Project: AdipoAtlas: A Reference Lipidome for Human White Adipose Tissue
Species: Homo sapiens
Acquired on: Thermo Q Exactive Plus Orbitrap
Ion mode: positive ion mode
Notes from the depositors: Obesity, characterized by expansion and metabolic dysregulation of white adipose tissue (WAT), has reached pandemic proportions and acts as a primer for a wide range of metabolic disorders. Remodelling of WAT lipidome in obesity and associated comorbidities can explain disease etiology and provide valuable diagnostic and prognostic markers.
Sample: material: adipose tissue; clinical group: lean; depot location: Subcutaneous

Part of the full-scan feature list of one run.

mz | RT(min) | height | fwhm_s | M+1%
303.304 | 12.21 | 8.8e5 | 5 | -
472.436 | 12.21 | 5.6e5 | 9 | -
420.319 | 12.21 | 5.6e5 | 48 | -
494.418 | 12.21 | 5.3e5 | 9 | -
682.468 | 12.21 | 5.2e5 | 5 | -
141.000 | 12.22 | 4.0e6 | 3 | -
376.297 | 12.22 | 3.1e6 | 19 | 27
697.657 | 12.22 | 6.9e5 | 11 | -
463.378 | 12.23 | 6.4e5 | 9 | -
102.092 | 12.24 | 4.1e6 | 16 | -
355.368 | 12.24 | 2.5e6 | 10 | 25
341.351 | 12.24 | 2.1e6 | 13 | -
337.512 | 12.24 | 1.2e6 | 12 | -
226.216 | 12.24 | 6.6e5 | 4 | -
490.282 | 12.24 | 5.5e5 | 9 | -
362.330 | 12.25 | 1.8e6 | 10 | -
339.172 | 12.25 | 1.1e6 | 11 | 28
648.460 | 12.25 | 5.6e5 | 15 | -
141.000 | 12.25 | 3.8e6 | 3 | -
214.095 | 12.25 | 1.2e6 | 11 | -
223.096 | 12.25 | 1.1e6 | 10 | -
128.107 | 12.25 | 6.1e5 | 6 | -
114.092 | 12.26 | 1.5e6 | 47 | -
338.319 | 12.26 | 1.1e6 | 6 | 23
559.399 | 12.26 | 7.0e5 | 10 | -
254.248 | 12.26 | 5.5e5 | 10 | -
101.079 | 12.27 | 8.0e5 | 483 | -
109.101 | 12.27 | 6.1e5 | 12 | -
268.263 | 12.27 | 6.0e5 | 7 | -
337.716 | 12.27 | 5.6e5 | 11 | -
480.405 | 12.27 | 5.3e5 | 10 | -
118.065 | 12.28 | 2.2e6 | 6 | 12
322.318 | 12.28 | 1.8e6 | 11 | -
579.374 | 12.28 | 1.1e6 | 8 | -
338.544 | 12.28 | 1.0e6 | 7 | -
135.117 | 12.28 | 6.5e5 | 10 | -
448.386 | 12.28 | 5.3e5 | 9 | -
678.686 | 12.29 | 1.8e6 | 10 | -
667.793 | 12.29 | 6.7e5 | 6 | -
240.232 | 12.29 | 6.2e5 | 10 | -
551.424 | 12.30 | 7.4e5 | 11 | -
422.294 | 12.31 | 9.5e5 | 12 | -
338.546 | 12.31 | 8.4e5 | 12 | -
282.279 | 12.31 | 5.8e5 | 11 | -
212.201 | 12.31 | 5.4e5 | 11 | -
447.383 | 12.32 | 1.6e6 | 10 | -
433.331 | 12.32 | 5.3e5 | 29 | -
141.000 | 12.32 | 3.9e6 | 6 | -
339.334 | 12.32 | 1.4e6 | 6 | -
149.132 | 12.32 | 5.2e5 | 6 | -
338.360 | 12.33 | 1.6e6 | 5 | 24
338.353 | 12.34 | 5.1e6 | 4 | -
338.357 | 12.34 | 2.1e6 | 10 | 18
118.065 | 12.35 | 2.3e6 | 3 | -
668.127 | 12.35 | 8.0e5 | 12 | -
653.117 | 12.35 | 7.1e5 | 10 | 117
215.089 | 12.37 | 1.4e6 | 58 | -
171.149 | 12.37 | 7.2e5 | 415 | -
141.000 | 12.38 | 4.1e6 | 3 | -
617.442 | 12.38 | 6.7e5 | 9 | 91
649.660 | 12.38 | 6.1e5 | 8 | 57
118.065 | 12.39 | 2.5e6 | 7 | -
424.350 | 12.39 | 9.1e5 | 9 | -
177.055 | 12.40 | 1.6e6 | 5 | -
638.776 | 12.40 | 8.8e5 | 15 | -
423.347 | 12.42 | 3.1e6 | 11 | -
638.442 | 12.43 | 9.1e5 | 14 | -
470.420 | 12.43 | 6.7e5 | 14 | -
199.189 | 12.44 | 1.7e6 | 244 | 9
114.092 | 12.44 | 1.4e6 | 57 | -
214.085 | 12.46 | 1.2e6 | 7 | -
605.390 | 12.48 | 5.4e6 | 9 | 30
565.404 | 12.48 | 3.8e6 | 20 | 40
621.364 | 12.48 | 1.0e6 | 8 | 28
492.402 | 12.48 | 7.0e5 | 10 | 28
283.707 | 12.48 | 5.3e5 | 10 | -
623.767 | 12.49 | 8.6e5 | 17 | -
105.954 | 12.49 | 6.4e5 | 4 | -
624.436 | 12.49 | 6.0e5 | 15 | -
159.011 | 12.52 | 1.3e6 | 7 | -
595.429 | 12.52 | 6.5e5 | 9 | 69
442.425 | 12.55 | 9.2e5 | 11 | 32
446.315 | 12.55 | 5.4e5 | 11 | 32
624.101 | 12.56 | 1.1e6 | 13 | -
223.096 | 12.56 | 8.5e5 | 12 | -
464.407 | 12.56 | 6.7e5 | 11 | 24
118.065 | 12.57 | 2.2e6 | 25 | -
214.084 | 12.57 | 1.2e6 | 10 | -
424.334 | 12.57 | 8.9e5 | 14 | -
158.964 | 12.57 | 7.0e5 | 40 | -
125.986 | 12.58 | 1.1e6 | 122 | -
425.342 | 12.59 | 5.9e5 | 7 | 27
609.760 | 12.61 | 5.7e5 | 17 | 56
588.389 | 12.62 | 5.6e5 | 16 | -
146.980 | 12.63 | 4.9e6 | 19 | -
226.951 | 12.63 | 2.6e6 | 52 | -
609.091 | 12.64 | 9.5e5 | 15 | 104
587.386 | 12.64 | 1.1e6 | 21 | -
165.091 | 12.64 | 9.2e5 | 12 | 14
976.650 | 12.65 | 1.5e6 | 9 | 62
997.580 | 12.65 | 8.3e5 | 9 | 66
573.416 | 12.65 | 8.0e5 | 9 | 68
488.395 | 12.65 | 7.9e5 | 9 | 29
216.923 | 12.65 | 7.6e5 | 31 | -
981.606 | 12.65 | 6.9e5 | 9 | 56
429.373 | 12.65 | 6.2e5 | 10 | 34
177.055 | 12.66 | 1.5e6 | 9 | -
146.980 | 12.67 | 4.5e6 | 4 | -
141.000 | 12.69 | 4.4e6 | 20 | -
283.206 | 12.69 | 1.4e6 | 21 | -
594.751 | 12.69 | 8.1e5 | 17 | -
594.416 | 12.71 | 8.8e5 | 15 | 22
463.378 | 12.72 | 8.2e5 | 13 | 33
480.405 | 12.72 | 5.2e5 | 11 | -
860.594 | 12.73 | 6.4e5 | 16 | -
579.741 | 12.73 | 5.2e5 | 17 | 116
146.980 | 12.74 | 4.9e6 | 3 | -
177.055 | 12.74 | 1.6e6 | 15 | -
103.956 | 12.74 | 1.5e6 | 7 | -
223.096 | 12.74 | 8.2e5 | 6 | -
121.966 | 12.75 | 8.1e5 | 31 | -
214.084 | 12.76 | 1.3e6 | 26 | -
159.011 | 12.76 | 1.3e6 | 21 | -
146.980 | 12.78 | 4.4e6 | 8 | -
551.403 | 12.79 | 7.4e5 | 8 | 66
839.082 | 12.83 | 7.7e5 | 15 | -
861.095 | 12.83 | 5.5e5 | 17 | -
571.397 | 12.83 | 5.4e5 | 11 | 32
223.096 | 12.85 | 7.8e5 | 11 | -
214.095 | 12.87 | 9.5e5 | 8 | -
121.966 | 12.87 | 7.0e5 | 10 | -
685.468 | 12.89 | 6.8e5 | 10 | 37
669.494 | 12.90 | 6.1e6 | 11 | 39
806.562 | 12.90 | 5.4e6 | 10 | 45
184.073 | 12.90 | 1.2e6 | 8 | 7
737.481 | 12.90 | 1.2e6 | 12 | 38
838.580 | 12.90 | 8.8e5 | 15 | -
844.518 | 12.90 | 7.0e5 | 11 | -
816.567 | 12.94 | 9.6e5 | 17 | 101
184.073 | 12.96 | 1.2e6 | 5 | -
529.390 | 12.96 | 5.5e5 | 9 | 26
366.373 | 12.96 | 5.5e5 | 12 | 25
420.355 | 12.96 | 5.5e5 | 11 | 21
146.980 | 12.98 | 4.7e6 | 7 | -
177.055 | 12.98 | 1.6e6 | 12 | -
164.013 | 12.98 | 9.5e5 | 83 | -
223.096 | 12.99 | 7.5e5 | 3 | -
102.092 | 13.00 | 3.8e6 | 50 | -
419.352 | 13.00 | 2.2e6 | 11 | -
159.011 | 13.00 | 1.3e6 | 5 | -
214.095 | 13.02 | 1.1e6 | 10 | -
141.000 | 13.02 | 4.2e6 | 9 | -
118.065 | 13.02 | 2.3e6 | 13 | -
121.966 | 13.06 | 7.2e5 | 22 | -
146.980 | 13.07 | 4.8e6 | 6 | -
794.554 | 13.08 | 8.7e5 | 18 | 105
405.303 | 13.10 | 7.0e5 | 9 | -
223.096 | 13.14 | 8.5e5 | 4 | -
159.030 | 13.14 | 8.4e5 | 33 | -
100.076 | 13.15 | 5.7e6 | 2 | -
141.000 | 13.15 | 4.2e6 | 6 | -
159.011 | 13.15 | 1.3e6 | 8 | -
146.980 | 13.16 | 4.7e6 | 9 | 6
473.360 | 13.17 | 1.2e6 | 14 | 29
220.935 | 13.17 | 1.1e6 | 55 | -
772.541 | 13.17 | 7.8e5 | 18 | 100
223.096 | 13.21 | 8.1e5 | 6 | -
177.055 | 13.23 | 1.7e6 | 9 | -
352.357 | 13.24 | 1.1e6 | 11 | -
750.528 | 13.27 | 9.2e5 | 17 | 68
214.084 | 13.28 | 1.4e6 | 16 | -
383.331 | 13.28 | 7.5e5 | 16 | -
103.956 | 13.29 | 1.5e6 | 32 | -
105.954 | 13.29 | 8.0e5 | 54 | -
160.023 | 13.29 | 6.4e5 | 7 | -
729.017 | 13.29 | 5.8e5 | 13 | 26
118.065 | 13.30 | 2.2e6 | 11 | -
626.499 | 13.31 | 2.0e6 | 10 | -
682.465 | 13.31 | 1.9e6 | 11 | 46
214.095 | 13.32 | 1.4e6 | 53 | -
165.091 | 13.32 | 8.0e5 | 4 | -
159.030 | 13.33 | 8.8e5 | 9 | -
728.515 | 13.34 | 6.9e5 | 17 | 40
214.084 | 13.34 | 1.4e6 | 6 | -
223.096 | 13.34 | 9.5e5 | 10 | -
627.502 | 13.35 | 8.1e5 | 10 | 26
492.441 | 13.36 | 2.0e6 | 12 | -
118.065 | 13.37 | 2.1e6 | 4 | -
177.055 | 13.38 | 1.6e6 | 5 | -
463.378 | 13.38 | 1.3e6 | 12 | 28
165.091 | 13.38 | 9.5e5 | 5 | -
915.741 | 13.38 | 8.0e5 | 9 | 51
186.044 | 13.38 | 6.8e5 | 202 | -
493.444 | 13.39 | 6.9e5 | 13 | -
480.405 | 13.39 | 5.8e5 | 12 | -
141.000 | 13.40 | 3.8e6 | 2 | -
485.339 | 13.41 | 1.5e6 | 21 | -
118.065 | 13.42 | 2.2e6 | 18 | -
431.352 | 13.43 | 9.3e5 | 12 | 33
141.000 | 13.45 | 4.1e6 | 6 | -
159.011 | 13.45 | 1.4e6 | 10 | -
103.956 | 13.46 | 1.5e6 | 11 | -
100.076 | 13.49 | 6.0e6 | 11 | -
114.092 | 13.49 | 1.3e6 | 28 | -
103.956 | 13.53 | 1.5e6 | 5 | -
214.084 | 13.53 | 1.4e6 | 14 | -
105.954 | 13.53 | 6.6e5 | 22 | -
160.023 | 13.53 | 5.8e5 | 10 | -
670.467 | 13.54 | 7.3e5 | 9 | 46
177.055 | 13.55 | 1.8e6 | 10 | -
352.357 | 13.55 | 5.4e5 | 10 | 26
356.909 | 13.59 | 6.8e5 | 111 | -
424.897 | 13.59 | 5.6e5 | 90 | -
447.383 | 13.60 | 4.1e6 | 21 | 30
214.085 | 13.60 | 1.1e6 | 18 | -
489.441 | 13.60 | 1.5e6 | 10 | 36
511.423 | 13.60 | 6.7e5 | 10 | -
696.483 | 13.60 | 5.4e5 | 10 | 42
223.096 | 13.61 | 8.8e5 | 2 | -
214.084 | 13.62 | 1.5e6 | 11 | -
146.980 | 13.66 | 4.7e6 | 16 | -
103.956 | 13.66 | 1.5e6 | 10 | -
141.000 | 13.66 | 4.4e6 | 9 | -
223.096 | 13.66 | 8.9e5 | 5 | -
158.964 | 13.66 | 7.4e5 | 177 | -
160.023 | 13.66 | 6.1e5 | 13 | -
288.922 | 13.67 | 2.0e6 | 181 | -
216.923 | 13.67 | 8.3e5 | 38 | -
441.301 | 13.69 | 5.5e5 | 11 | 28
419.319 | 13.71 | 1.5e6 | 10 | -
159.011 | 13.73 | 1.4e6 | 22 | -
223.096 | 13.74 | 8.4e5 | 4 | -
146.980 | 13.76 | 4.6e6 | 3 | -
214.085 | 13.80 | 1.2e6 | 13 | -
433.365 | 13.81 | 8.1e5 | 10 | 30
445.367 | 13.81 | 7.9e5 | 25 | -
146.980 | 13.83 | 4.7e6 | 3 | -
164.921 | 13.83 | 8.8e5 | 88 | -
411.383 | 13.83 | 7.9e5 | 10 | -
570.443 | 13.83 | 5.3e5 | 14 | -
220.934 | 13.84 | 1.1e6 | 99 | -
141.000 | 13.85 | 4.0e6 | 7 | -
118.065 | 13.85 | 2.2e6 | 33 | -
479.371 | 13.85 | 5.4e5 | 10 | 27
425.339 | 13.87 | 8.6e5 | 10 | 34
177.055 | 13.88 | 1.8e6 | 19 | -
146.980 | 13.90 | 4.8e6 | 7 | -
214.084 | 13.91 | 1.6e6 | 19 | -
121.966 | 13.91 | 7.8e5 | 108 | -
223.096 | 13.92 | 8.7e5 | 13 | -
100.076 | 13.93 | 6.0e6 | 4 | -
114.092 | 13.93 | 1.3e6 | 75 | -
236.071 | 14.01 | 7.2e5 | 57 | -
214.085 | 14.03 | 1.4e6 | 6 | -
223.096 | 14.04 | 8.7e5 | 6 | -
100.076 | 14.04 | 5.8e6 | 8 | -
146.980 | 14.05 | 4.6e6 | 7 | -
585.424 | 14.06 | 2.4e6 | 10 | 37
214.095 | 14.06 | 9.7e5 | 7 | -
505.386 | 14.06 | 7.1e5 | 11 | 31
607.406 | 14.06 | 6.7e5 | 10 | 33
149.023 | 14.07 | 1.9e6 | 51 | -
212.074 | 14.08 | 2.1e6 | 146 | -
587.431 | 14.09 | 6.8e5 | 10 | 51
395.331 | 14.11 | 2.3e6 | 11 | 31
146.980 | 14.11 | 5.0e6 | 6 | -
223.096 | 14.13 | 9.7e5 | 3 | -
141.000 | 14.14 | 4.9e6 | 5 | -
388.355 | 14.14 | 2.1e6 | 10 | 27
436.378 | 14.14 | 5.6e5 | 8 | 33
419.352 | 14.15 | 3.7e6 | 9 | 26
401.341 | 14.15 | 2.1e6 | 7 | 29
177.055 | 14.15 | 1.8e6 | 15 | -
214.095 | 14.15 | 1.2e6 | 14 | -
404.329 | 14.15 | 6.0e5 | 10 | 35
510.452 | 14.16 | 1.2e6 | 11 | -
487.376 | 14.18 | 4.9e6 | 11 | 29
146.980 | 14.20 | 4.5e6 | 5 | -
503.350 | 14.21 | 1.2e6 | 12 | -
226.951 | 14.23 | 2.9e6 | 150 | -
521.381 | 14.25 | 5.8e5 | 8 | 36
146.980 | 14.27 | 4.7e6 | 5 | -
223.096 | 14.27 | 8.8e5 | 6 | -
516.426 | 14.27 | 7.9e5 | 10 | 34
160.023 | 14.28 | 6.3e5 | 33 | -
100.076 | 14.31 | 5.8e6 | 3 | -
141.000 | 14.31 | 4.5e6 | 9 | -
177.055 | 14.31 | 1.9e6 | 16 | -
105.954 | 14.31 | 7.0e5 | 45 | -
217.089 | 14.32 | 1.1e6 | 188 | -
214.084 | 14.34 | 1.5e6 | 8 | -
160.023 | 14.34 | 6.6e5 | 9 | -
146.980 | 14.36 | 4.3e6 | 3 | -
447.383 | 14.37 | 2.7e6 | 11 | 29
985.887 | 14.38 | 3.5e6 | 8 | 65
520.413 | 14.38 | 3.3e6 | 15 | 34
214.095 | 14.41 | 1.2e6 | 15 | -
102.128 | 14.41 | 5.4e5 | 113 | -
651.460 | 14.42 | 5.3e5 | 15 | 21
141.000 | 14.47 | 4.4e6 | 5 | -
214.084 | 14.48 | 1.4e6 | 12 | -
118.065 | 14.49 | 2.1e6 | 9 | -
125.986 | 14.49 | 9.5e5 | 3 | -
214.085 | 14.50 | 1.4e6 | 9 | -
146.980 | 14.53 | 4.6e6 | 17 | -
428.365 | 14.54 | 2.6e6 | 18 | -
164.013 | 14.54 | 1.0e6 | 75 | -
462.361 | 14.54 | 9.2e5 | 10 | 27
118.065 | 14.55 | 2.1e6 | 8 | -
165.091 | 14.56 | 1.1e6 | 13 | -
125.986 | 14.56 | 9.8e5 | 15 | -
223.096 | 14.57 | 9.5e5 | 19 | -
427.357 | 14.58 | 6.9e5 | 17 | -
160.023 | 14.58 | 6.0e5 | 8 | -
450.347 | 14.59 | 1.1e6 | 12 | -
141.000 | 14.62 | 4.4e6 | 4 | -
177.055 | 14.62 | 1.9e6 | 11 | -
383.331 | 14.62 | 1.5e6 | 13 | -
184.073 | 14.62 | 6.2e5 | 7 | -
159.011 | 14.63 | 1.5e6 | 51 | -
214.095 | 14.63 | 1.2e6 | 12 | -
677.550 | 14.63 | 1.1e6 | 15 | -
164.013 | 14.64 | 9.6e5 | 20 | -
214.084 | 14.66 | 1.4e6 | 10 | -
105.954 | 14.66 | 6.2e5 | 11 | -
102.092 | 14.73 | 3.9e6 | 60 | -
697.525 | 14.73 | 3.0e6 | 17 | 42
765.512 | 14.73 | 7.7e5 | 16 | 48
146.980 | 14.74 | 4.3e6 | 6 | -
214.095 | 14.74 | 1.3e6 | 8 | 10
160.023 | 14.74 | 5.6e5 | 10 | -
141.000 | 14.75 | 4.3e6 | 7 | -
214.085 | 14.75 | 1.3e6 | 12 | -
444.420 | 14.75 | 7.2e5 | 11 | -
214.085 | 14.76 | 1.4e6 | 3 | -
125.986 | 14.77 | 9.4e5 | 13 | -
184.073 | 14.78 | 1.2e6 | 6 | 7
678.506 | 14.79 | 6.4e5 | 17 | -
177.055 | 14.80 | 1.9e6 | 6 | -
223.096 | 14.81 | 9.2e5 | 8 | -
214.084 | 14.81 | 1.4e6 | 9 | -
791.528 | 14.83 | 1.4e6 | 9 | 43
739.514 | 14.83 | 6.2e5 | 8 | -
725.547 | 14.83 | 5.6e5 | 9 | 20
723.541 | 14.86 | 6.1e6 | 10 | 42
184.073 | 14.86 | 1.3e6 | 7 | -
409.310 | 14.87 | 2.4e6 | 12 | 29
146.980 | 14.87 | 4.4e6 | 10 | -
160.023 | 14.88 | 5.5e5 | 8 | -
118.065 | 14.93 | 2.0e6 | 20 | -
214.084 | 14.93 | 1.4e6 | 6 | -
177.055 | 14.94 | 1.9e6 | 4 | -
184.073 | 14.94 | 1.1e6 | 6 | -
141.000 | 14.95 | 4.2e6 | 6 | -
704.522 | 14.97 | 2.1e6 | 18 | 44
989.919 | 14.98 | 4.5e6 | 9 | 69
522.428 | 14.98 | 3.6e6 | 12 | 33
530.441 | 14.98 | 8.8e5 | 9 | 31
177.055 | 15.00 | 1.9e6 | 3 | -
146.980 | 15.00 | 4.6e6 | 8 | -
141.000 | 15.01 | 4.8e6 | 9 | -
103.956 | 15.01 | 1.5e6 | 18 | -
118.065 | 15.02 | 2.2e6 | 5 | -
214.084 | 15.02 | 1.3e6 | 4 | -
102.092 | 15.03 | 2.6e6 | 4 | -
177.055 | 15.03 | 1.9e6 | 6 | -
159.011 | 15.03 | 1.7e6 | 37 | -
223.096 | 15.03 | 9.7e5 | 19 | -
214.084 | 15.05 | 1.3e6 | 14 | -
125.986 | 15.07 | 9.7e5 | 57 | -
754.538 | 15.08 | 1.0e6 | 14 | -
146.980 | 15.09 | 4.5e6 | 8 | -
469.365 | 15.13 | 6.1e6 | 10 | 33
160.023 | 15.13 | 6.1e5 | 8 | -
215.089 | 15.14 | 1.5e6 | 158 | -
214.095 | 15.14 | 1.4e6 | 36 | -
407.328 | 15.14 | 1.2e6 | 10 | 28
430.404 | 15.14 | 5.9e5 | 12 | -
177.055 | 15.15 | 1.9e6 | 6 | -
830.569 | 15.16 | 1.6e6 | 16 | 59
447.383 | 15.17 | 8.2e5 | 12 | 40
109.065 | 15.17 | 7.9e5 | 12 | 9
165.091 | 15.17 | 6.9e5 | 17 | -
780.553 | 15.18 | 2.5e6 | 18 | 48
698.498 | 15.18 | 5.6e5 | 8 | 53
141.000 | 15.19 | 4.4e6 | 6 | -
415.357 | 15.19 | 2.0e6 | 10 | -
103.956 | 15.20 | 1.3e6 | 6 | -
118.065 | 15.21 | 2.2e6 | 37 | -
146.980 | 15.23 | 4.0e6 | 3 | -
621.524 | 15.23 | 9.5e5 | 10 | -
220.934 | 15.23 | 8.9e5 | 66 | -
214.084 | 15.24 | 1.4e6 | 7 | -
105.954 | 15.26 | 6.6e5 | 87 | -
661.516 | 15.26 | 5.5e5 | 10 | -
730.538 | 15.27 | 5.9e6 | 25 | 41
141.000 | 15.27 | 4.4e6 | 8 | -
438.347 | 15.27 | 4.1e6 | 12 | 29
454.321 | 15.27 | 1.1e6 | 13 | 31
160.023 | 15.27 | 5.9e5 | 4 | -
